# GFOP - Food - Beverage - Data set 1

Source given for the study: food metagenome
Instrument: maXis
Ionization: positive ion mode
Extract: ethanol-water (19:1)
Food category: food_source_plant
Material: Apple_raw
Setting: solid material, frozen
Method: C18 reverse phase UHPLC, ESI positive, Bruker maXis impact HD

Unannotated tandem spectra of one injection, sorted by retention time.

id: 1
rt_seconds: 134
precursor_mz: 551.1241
mz: [163.0394, 429.0710, 411.0616, 164.0434, 195.0876, 273.0284, 393.0479, 135.0441, 405.0697, 145.0294, 231.0180, 249.0267, 430.0754, 374.0754]
rel: [1.00, 0.18, 0.13, 0.12, 0.09, 0.07, 0.05, 0.05, 0.05, 0.05, 0.04, 0.03, 0.03, 0.03]

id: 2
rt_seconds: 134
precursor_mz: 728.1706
mz: [377.0852, 163.0395, 378.0885, 355.1032, 374.0773, 164.0423, 585.1116, 429.0708]
rel: [1.00, 0.61, 0.12, 0.10, 0.06, 0.06, 0.03, 0.03]

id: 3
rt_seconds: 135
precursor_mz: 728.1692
mz: [377.0849, 163.0393, 378.0894, 355.1033, 164.0430, 374.0752, 585.1159, 359.0737, 429.0709, 411.0600]
rel: [1.00, 0.61, 0.13, 0.11, 0.07, 0.07, 0.04, 0.03, 0.02, 0.02]

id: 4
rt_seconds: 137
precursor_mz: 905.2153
mz: [163.0394, 374.0765, 551.1245, 551.6238, 585.1119, 747.1426, 164.0434, 748.1501, 552.1271, 375.0807, 586.1115, 567.1027, 429.0691, 411.0600]
rel: [1.00, 0.77, 0.54, 0.29, 0.22, 0.21, 0.12, 0.10, 0.09, 0.08, 0.06, 0.05, 0.05, 0.05]

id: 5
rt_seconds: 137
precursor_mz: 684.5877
mz: [622.0254, 163.0399, 329.0775, 623.0316, 377.0860, 429.0719, 411.0652, 329.1573, 285.0841]
rel: [1.00, 0.19, 0.15, 0.14, 0.13, 0.09, 0.09, 0.08, 0.06]

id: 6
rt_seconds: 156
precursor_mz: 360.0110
mz: [151.0390, 197.0828, 179.0699, 125.0589, 198.0858, 152.0423, 137.0605, 180.0751, 149.0577, 138.0617]
rel: [1.00, 0.38, 0.17, 0.12, 0.09, 0.09, 0.09, 0.07, 0.05, 0.05]

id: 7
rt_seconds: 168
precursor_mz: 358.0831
mz: [147.0440, 119.0493, 239.0242, 257.0328, 148.0468, 91.0563, 289.0345, 203.0286, 143.0014, 164.0441, 163.0435, 221.0146, 219.0191, 152.9888]
rel: [1.00, 0.21, 0.11, 0.07, 0.07, 0.05, 0.05, 0.05, 0.05, 0.05, 0.04, 0.04, 0.04, 0.03]

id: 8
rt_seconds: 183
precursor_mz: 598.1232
mz: [257.0451, 449.0870, 465.0487, 409.0890, 139.0398, 483.0629, 311.0533, 357.0301, 375.0394, 275.0533, 163.0403, 287.0573, 247.0604, 313.0668]
rel: [1.00, 0.57, 0.49, 0.46, 0.45, 0.42, 0.34, 0.31, 0.31, 0.30, 0.29, 0.29, 0.23, 0.23]

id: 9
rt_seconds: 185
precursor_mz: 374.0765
mz: [163.0397, 177.0551, 145.0279, 195.0651, 178.0607, 164.0422, 135.0423, 117.0353, 259.0106, 129.0600]
rel: [1.00, 0.69, 0.40, 0.17, 0.12, 0.10, 0.08, 0.05, 0.05, 0.04]

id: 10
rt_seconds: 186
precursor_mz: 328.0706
mz: [139.0387, 245.0337, 197.0129, 209.0138, 227.0217, 179.0030, 215.0233, 123.0444, 147.0446, 140.0400, 160.9905, 243.0147, 191.0005, 239.0190]
rel: [1.00, 0.17, 0.14, 0.12, 0.12, 0.10, 0.10, 0.07, 0.07, 0.06, 0.05, 0.05, 0.05, 0.04]

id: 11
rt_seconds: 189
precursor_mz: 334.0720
mz: [147.0441, 119.0479, 149.0576, 163.0392, 257.0316, 148.0480, 139.0380, 281.0378, 231.0139, 178.9985, 142.9967, 185.0153]
rel: [1.00, 0.20, 0.19, 0.08, 0.08, 0.08, 0.08, 0.07, 0.06, 0.06, 0.06, 0.05]

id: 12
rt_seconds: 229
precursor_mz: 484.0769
mz: [303.0498, 395.0291, 377.0177, 325.0326, 324.0250, 185.0430, 304.0591, 396.0295, 378.0217, 359.0132, 191.1393, 326.0351, 127.0369, 397.0351]
rel: [1.00, 0.88, 0.76, 0.52, 0.45, 0.28, 0.21, 0.19, 0.17, 0.14, 0.11, 0.08, 0.08, 0.07]
